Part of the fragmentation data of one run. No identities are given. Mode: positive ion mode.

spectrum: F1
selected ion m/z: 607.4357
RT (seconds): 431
#m/z	Int.
607.435	9999
515.387	1872
334.236	2119
333.231	9218
331.217	2197
259.189	2724
257.174	2832
241.178	3371
239.162	2420
215.161	2800
213.145	1855
199.127	1692
185.110	2107
175.125	2983
173.110	3776
171.094	2453
161.108	4711
159.092	3879
157.076	1957
147.091	2863
145.075	2602
135.090	2259
133.073	3340
131.058	2134
121.072	2839
119.056	3130
105.039	2143
95.053	1792

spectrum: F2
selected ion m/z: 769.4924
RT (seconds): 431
#m/z	Int.
607.435	621
334.235	2507
333.232	9999
331.216	1573
259.191	1265
257.174	1301
241.178	1296
239.163	1071
215.161	1061
185.112	690
175.126	1548
173.110	1431
171.094	1043
161.108	2707
159.093	1659
157.076	713
147.091	1191
145.076	976
135.090	662
133.074	1705
131.058	1186
121.073	947
119.056	1908
107.055	644
105.039	1048
95.053	865
93.037	804
91.021	807

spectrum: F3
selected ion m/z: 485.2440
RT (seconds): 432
#m/z	Int.
485.243	2049
348.142	2284
347.132	1908
333.233	1800
333.162	1551
332.150	1349
331.147	4423
321.038	570
316.155	1078
315.151	5214
314.141	2341
313.135	9999
277.046	624
266.103	1078
228.040	577
211.044	1097
197.065	1129
194.074	613
193.032	743
170.973	740
161.106	783
129.027	667
127.011	563
105.038	606
104.970	855
96.996	696
91.005	627
84.996	631

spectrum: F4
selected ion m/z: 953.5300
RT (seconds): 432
#m/z	Int.
953.530	9999
792.479	65
791.477	154
681.337	167
680.336	518
679.332	1444
678.317	104
677.314	294
517.273	109
405.129	133
347.083	82
333.229	77

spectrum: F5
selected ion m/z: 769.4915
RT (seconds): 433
#m/z	Int.
335.240	640
334.235	1979
333.231	9999
331.218	2084
259.190	804
257.177	1468
241.180	1262
239.162	986
215.163	1479
213.144	960
175.127	2153
173.110	1411
171.095	662
169.077	662
161.108	1996
159.095	1312
155.047	942
145.075	640
143.058	607
135.090	654
133.073	1462
131.057	626
121.073	920
119.056	2018
117.041	1277
105.039	1000
93.037	782
91.022	1745

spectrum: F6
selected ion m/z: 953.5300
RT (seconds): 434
#m/z	Int.
953.529	9999
792.483	68
791.471	200
681.336	102
680.333	369
679.331	1132
678.324	67
677.314	303
517.279	66
365.099	57
347.084	81
333.232	80

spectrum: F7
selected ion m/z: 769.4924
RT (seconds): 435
#m/z	Int.
607.425	873
334.235	3676
333.232	9999
331.213	1869
259.189	1084
257.176	1112
242.181	859
241.176	1439
239.167	1937
185.107	934
175.125	1855
175.088	1173
173.110	2210
171.093	1855
163.123	962
162.112	1050
161.108	2981
159.092	955
157.077	1200
155.049	880
145.074	1473
135.086	839
133.074	2046
131.058	1426
119.058	1800
104.074	1166
95.052	1405
93.037	832

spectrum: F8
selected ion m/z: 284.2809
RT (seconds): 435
#m/z	Int.
284.281	9999
240.250	3217
111.049	530
98.065	514
88.042	860
82.910	584

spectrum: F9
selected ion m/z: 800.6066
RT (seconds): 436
#m/z	Int.
800.608	9999
390.861	330
132.075	702
104.075	1765

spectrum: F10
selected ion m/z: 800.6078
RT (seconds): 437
#m/z	Int.
800.605	9999
472.360	180
216.909	198
200.929	193
178.084	185
132.075	1066
128.924	278
104.076	1992

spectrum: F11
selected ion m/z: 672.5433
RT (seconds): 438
#m/z	Int.
672.541	9999
200.934	575
184.868	514
158.939	744
132.074	1440
104.076	1291

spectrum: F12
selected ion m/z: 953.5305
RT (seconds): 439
#m/z	Int.
953.528	9999
951.495	240
793.494	265
680.339	727
679.336	3330
677.314	280
517.270	440
405.126	265
334.233	291
333.233	738
226.935	247
200.931	269
158.940	302

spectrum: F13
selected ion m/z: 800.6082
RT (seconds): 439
#m/z	Int.
800.608	9999
798.578	162
695.936	166
252.861	171
216.905	183
178.086	357
132.075	416
104.076	1311

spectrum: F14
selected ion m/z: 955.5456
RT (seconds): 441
#m/z	Int.
955.546	9999
953.675	229
953.528	6269
885.369	187
681.323	212
680.336	755
679.334	1817
678.315	206
644.012	362

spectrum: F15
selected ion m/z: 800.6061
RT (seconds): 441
#m/z	Int.
800.607	9999
494.288	145
472.357	176
306.833	152
184.053	158
178.086	169
133.072	167
132.075	1067
104.077	1947

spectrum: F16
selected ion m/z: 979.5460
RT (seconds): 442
#m/z	Int.
979.546	9999
818.507	52
817.486	89
707.354	51
706.352	119
705.348	373
679.327	54
678.321	219
677.316	520
405.129	80

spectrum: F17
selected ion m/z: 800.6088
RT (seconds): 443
#m/z	Int.
800.606	9999
361.253	187
360.251	166
356.821	132
331.218	257
258.182	146
241.182	193
226.150	159
199.128	150
188.126	134
187.121	182
181.062	134
171.096	193
169.079	239
161.107	321
155.046	255
133.075	287
132.073	764
122.077	184
120.060	255
105.038	140
104.075	1725
91.022	146
86.063	154

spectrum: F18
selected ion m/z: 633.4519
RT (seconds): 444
#m/z	Int.
633.451	9999
359.248	5043
331.215	6220
285.207	3647
267.195	3881
239.162	2387
201.144	3037
199.129	2300
187.126	2685
185.111	2247
175.125	2121
173.109	4416
171.093	2095
161.108	4265
159.092	3064
157.077	2442
155.046	2186
147.091	2475
145.076	3264
135.090	2158
133.074	3923
131.058	2846
121.072	2435
119.056	2917
107.055	2259
105.038	2181
93.037	2164
91.021	2140

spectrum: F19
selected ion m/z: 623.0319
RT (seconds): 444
#m/z	Int.
623.032	9999
558.016	2564
541.008	790
540.004	7419
477.985	2858
475.990	1814
457.979	551
455.981	1519
415.969	926
413.971	935
395.962	381
393.963	1563
351.950	717
331.944	973
290.913	365
289.931	388
269.922	377

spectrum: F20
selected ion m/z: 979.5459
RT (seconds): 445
#m/z	Int.
979.546	9999
818.487	93
817.493	153
707.350	106
706.350	229
705.348	580
679.319	89
678.319	280
677.317	807
516.269	54
515.255	94
405.131	88
347.087	74

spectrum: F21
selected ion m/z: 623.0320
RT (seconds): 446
#m/z	Int.
623.033	9999
558.015	3004
541.006	1029
540.004	8332
478.985	418
477.984	3266
475.989	1954
457.976	506
455.983	1764
415.965	1289
413.971	1378
395.958	397
393.962	1864
353.944	476
351.951	616
333.938	385
331.942	1064
291.925	404
289.930	581
287.934	382

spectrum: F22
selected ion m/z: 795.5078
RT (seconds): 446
#m/z	Int.
793.572	4057
737.496	2844
633.448	2876
493.277	2556
461.875	2459
360.248	3291
359.244	6005
333.230	2491
331.216	9999
285.212	2588
267.191	2715
229.143	2683
226.937	3291
225.139	3003
201.142	2524
187.123	4345
185.111	3322
184.052	4282
175.124	5688
173.112	6327
155.056	2812
143.059	3579
132.073	3769
131.057	3164
119.056	6962
104.076	7187
97.035	3706
93.036	2619

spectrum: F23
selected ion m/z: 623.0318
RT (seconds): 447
#m/z	Int.
623.032	9999
558.015	2948
541.007	890
540.004	9679
477.985	3562
475.989	2016
457.980	467
455.982	1974
415.965	1030
413.970	1354
393.963	1815
373.956	385
353.946	441
351.951	687
333.939	397
331.944	909
289.931	747
269.922	384

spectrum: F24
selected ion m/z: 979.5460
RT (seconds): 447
#m/z	Int.
979.549	9999
817.488	273
707.367	145
706.354	133
705.345	349
678.317	387
677.312	864
515.260	133
405.137	179
347.085	121
226.929	159
200.930	130
184.869	121

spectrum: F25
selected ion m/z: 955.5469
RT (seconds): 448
#m/z	Int.
955.544	9999
953.532	3413
952.687	371
763.504	357
681.346	857
680.330	443
677.319	676
359.250	343
226.931	586
200.932	471

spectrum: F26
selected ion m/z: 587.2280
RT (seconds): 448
#m/z	Int.
587.227	9999
558.016	563
545.239	782
543.237	1492
528.205	1294
527.210	1629
512.218	1301
511.211	1184
484.222	607
483.212	1286
481.206	497
455.222	673
262.236	548
207.099	702
200.929	541
185.867	592
184.865	877
168.066	585
159.091	1060
145.073	548
121.074	592
119.054	570
109.069	599
109.038	577
107.937	570

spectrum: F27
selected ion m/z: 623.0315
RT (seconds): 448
#m/z	Int.
623.032	9739
559.015	529
558.015	3190
541.006	931
540.004	9999
478.981	463
477.985	3691
475.990	2429
457.979	586
455.981	1764
415.966	1408
413.970	1471
395.957	587
393.963	2330
373.957	434
353.948	482
351.951	800
333.942	403
331.943	1061
290.916	427
289.930	740
287.934	443
269.922	482

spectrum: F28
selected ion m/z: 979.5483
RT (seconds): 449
#m/z	Int.
979.547	9999
820.511	226
819.502	388
705.348	790
680.337	793
679.330	1027
678.326	510
677.318	918
420.041	257
333.232	432
301.201	294

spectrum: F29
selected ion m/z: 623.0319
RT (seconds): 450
#m/z	Int.
623.032	9999
558.015	2618
541.005	850
540.004	8053
477.984	3183
475.989	1749
457.980	595
455.982	1558
415.965	1163
413.970	1267
393.963	1802
373.953	380
351.950	641
331.942	1066
329.948	379
289.930	675
269.922	483

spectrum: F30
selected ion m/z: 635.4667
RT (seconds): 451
#m/z	Int.
635.467	9447
359.249	1865
334.235	2274
333.232	9999
285.208	2405
267.195	2378
241.178	2191
213.144	1150
211.128	1145
201.143	1867
199.127	1472
185.109	1843
175.126	1981
173.110	2337
171.094	2141
161.109	3425
159.093	2558
149.106	1450
147.091	1604
145.075	1964
135.089	1662
133.074	1841
131.058	2181
129.041	1194
121.072	1632
119.056	1848
105.039	1248
93.037	1139

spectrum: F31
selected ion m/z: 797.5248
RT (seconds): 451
#m/z	Int.
635.468	1167
495.292	705
359.249	1839
334.235	2636
333.232	9999
285.207	2091
267.197	1651
259.191	965
241.177	1214
201.144	1700
199.129	890
197.113	757
175.126	1404
173.109	1192
171.094	832
161.108	1697
159.092	1131
147.091	1067
145.075	1418
135.089	850
133.074	1255
131.059	1109
121.073	1050
119.057	1181
107.054	787
105.039	710
95.052	735
91.022	694

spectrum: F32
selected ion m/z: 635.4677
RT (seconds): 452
#m/z	Int.
635.467	8808
359.250	2375
334.235	2600
333.232	9999
285.207	2656
267.196	2580
259.189	1566
241.178	1847
201.144	2008
199.127	1412
187.127	1401
185.110	1495
175.126	2651
173.110	2070
171.095	1755
161.109	3711
159.093	2824
157.077	1272
149.107	1614
147.091	1848
145.075	1947
135.090	1736
133.074	1980
131.058	1846
121.073	2081
119.056	2090
107.055	1323
105.039	1354

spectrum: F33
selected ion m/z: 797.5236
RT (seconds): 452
#m/z	Int.
636.470	585
635.466	1335
495.290	699
359.249	2157
334.235	2505
333.232	9999
285.208	1727
267.196	1616
259.190	740
241.178	1102
201.143	1350
199.128	844
187.127	667
185.110	995
175.126	1243
173.110	1160
171.095	988
161.108	2031
159.092	1158
147.091	1100
145.076	968
135.090	734
133.073	1078
131.058	934
121.073	959
119.056	922
105.039	752
95.053	734

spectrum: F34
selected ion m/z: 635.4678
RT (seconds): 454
#m/z	Int.
635.466	7035
617.458	1361
359.249	1899
334.236	2232
333.232	9999
285.208	2293
267.198	2231
241.179	1697
213.145	1448
201.143	3051
199.129	2012
187.126	1618
185.110	1385
183.093	1323
175.126	2307
173.109	2182
171.093	2068
161.109	3784
159.093	3681
149.107	1466
147.090	1836
145.075	2438
135.090	2375
133.073	2303
131.058	2157
121.072	2654
119.056	2395
105.039	1333

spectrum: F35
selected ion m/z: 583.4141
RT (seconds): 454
#m/z	Int.
283.191	3847
275.164	5195
261.150	4668
247.132	3484
235.131	4096
223.131	3969
221.115	4328
209.113	6694
207.098	5463
199.128	3466
197.113	5844
195.096	6215
185.111	5463
183.095	5746
173.109	6972
171.094	7543
169.079	5102
159.092	4040
157.077	9999
147.092	3496
145.075	8954
143.059	5268
133.075	4216
131.058	3506
121.073	4838
119.056	8588
107.055	5258
105.039	4938

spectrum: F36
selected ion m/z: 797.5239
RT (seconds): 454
#m/z	Int.
635.474	1110
360.254	1683
359.247	2876
334.234	3442
333.233	9999
286.214	1327
285.209	1704
267.197	1291
241.178	2395
201.144	1704
187.125	1145
185.112	2164
178.084	1096
175.125	1537
161.107	2361
159.094	956
147.092	1543
145.076	1257
133.072	1983
132.076	1871
131.058	2207
119.057	1404
105.039	1340
104.076	5263
95.053	1089
93.036	1990
91.020	1152
86.063	1055

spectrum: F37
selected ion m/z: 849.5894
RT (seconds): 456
#m/z	Int.
849.589	9999
832.576	143
831.585	245
655.422	203
512.332	104
511.335	514
460.311	107
459.305	903
415.269	105
414.259	256
414.007	108
413.261	1025
361.230	172
355.065	162

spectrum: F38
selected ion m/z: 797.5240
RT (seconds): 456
#m/z	Int.
797.515	881
738.501	665
551.497	737
359.258	1537
334.235	2049
333.232	5966
285.209	1065
267.200	865
260.192	760
227.123	657
226.935	760
225.150	793
201.143	1153
178.086	912
176.133	953
173.109	1514
161.108	984
159.092	817
147.092	1401
145.076	1633
135.090	712
133.073	1745
132.075	2641
131.057	1097
119.054	1048
107.056	665
105.082	745
104.076	9999

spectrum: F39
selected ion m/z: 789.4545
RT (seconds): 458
#m/z	Int.
789.458	9999
787.551	130
772.436	187
771.427	547
618.429	317
617.420	499
599.407	477
578.431	308
577.421	462
517.257	325
516.261	1150
515.259	3425
429.302	130
282.893	123
243.065	154
242.927	172
239.164	172
194.984	1256
185.015	141
174.932	202
133.073	143

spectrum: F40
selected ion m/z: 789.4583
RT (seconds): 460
#m/z	Int.
789.459	9999
517.264	226
516.264	1400
515.258	4299
493.273	91
243.068	458
194.981	97

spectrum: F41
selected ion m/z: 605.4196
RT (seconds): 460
#m/z	Int.
605.417	9999
332.221	2494
331.217	6611
257.173	3222
239.164	4719
229.181	2273
215.160	4885
213.145	2500
211.130	2340
199.128	2286
185.111	2413
173.109	4680
171.092	2252
161.108	3938
159.093	4511
157.076	2079
155.046	4631
149.107	2005
147.092	2232
145.075	3288
135.090	2065
133.075	3730
131.057	2573
129.029	1979
119.057	4038
117.041	2546
105.038	2593
95.054	2219

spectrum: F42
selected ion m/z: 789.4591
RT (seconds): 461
#m/z	Int.
789.459	9999
517.263	370
516.264	1327
515.257	5917
378.904	179
331.215	169
259.117	125
243.065	410
240.167	125
184.867	122
184.051	155
171.089	122
158.938	147
145.078	135
145.024	125
130.031	125
121.071	122

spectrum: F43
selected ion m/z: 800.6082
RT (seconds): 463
#m/z	Int.
800.607	9999
478.806	86
346.797	85
320.874	100
262.901	76
184.870	134
178.084	125
132.074	1160
105.078	98
104.076	1827

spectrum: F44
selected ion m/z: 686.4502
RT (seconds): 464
#m/z	Int.
686.453	9999
549.484	809
414.763	266
359.020	254
355.065	586
284.800	620
242.823	297
132.960	327
107.935	277

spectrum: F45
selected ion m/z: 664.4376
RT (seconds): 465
#m/z	Int.
664.439	9999
662.483	423
661.484	415
622.030	840
446.715	221
387.063	209
359.223	157
355.065	176
346.774	195
333.235	214
319.210	174
285.799	157
284.798	202
184.869	401

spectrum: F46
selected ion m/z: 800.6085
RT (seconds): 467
#m/z	Int.
800.608	9999
798.575	97
545.372	81
544.350	113
543.311	97
472.358	182
342.772	103
335.245	102
320.853	94
184.866	174
178.086	176
146.054	72
132.075	493
105.081	83
104.075	1256

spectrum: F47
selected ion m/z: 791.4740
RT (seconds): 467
#m/z	Int.
791.474	9999
789.469	131
519.286	158
518.277	879
517.275	2566
516.260	148
515.258	588
495.294	85
333.231	94
243.066	119
241.180	67
203.033	61
184.870	66
161.108	101

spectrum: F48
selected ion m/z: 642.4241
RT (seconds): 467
#m/z	Int.
642.424	9999
640.420	236
447.714	257
346.782	577
333.172	217
184.868	347

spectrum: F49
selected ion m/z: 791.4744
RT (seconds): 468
#m/z	Int.
791.474	9999
519.281	172
518.277	920
517.275	2925
516.263	169
515.260	784
495.293	132
333.234	162
243.068	129
161.109	75

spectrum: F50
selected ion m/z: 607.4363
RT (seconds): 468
#m/z	Int.
607.436	8925
589.424	1852
355.062	2912
333.232	9999
331.216	3506
259.189	2539
257.174	4079
241.177	3564
239.162	2761
215.162	2287
213.143	2189
175.125	3523
173.111	3706
171.093	2588
169.077	2040
163.125	2195
161.109	5580
159.093	4480
149.107	2394
147.092	2624
145.076	3139
135.089	2417
133.075	2411
131.059	2074
121.073	2051
119.057	2068
109.071	1975
105.038	2348

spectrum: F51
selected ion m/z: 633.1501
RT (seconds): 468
#m/z	Int.
633.150	9999
598.898	58
598.408	88
430.087	59
373.095	62
371.078	62
361.020	67
357.058	181
356.060	183
355.068	73
342.005	68
294.852	76
286.998	82
285.993	69
284.998	59
281.044	67
223.044	133
184.868	141
167.031	84

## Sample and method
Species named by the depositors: Rivulariaceae
Mass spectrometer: maXis
Sample: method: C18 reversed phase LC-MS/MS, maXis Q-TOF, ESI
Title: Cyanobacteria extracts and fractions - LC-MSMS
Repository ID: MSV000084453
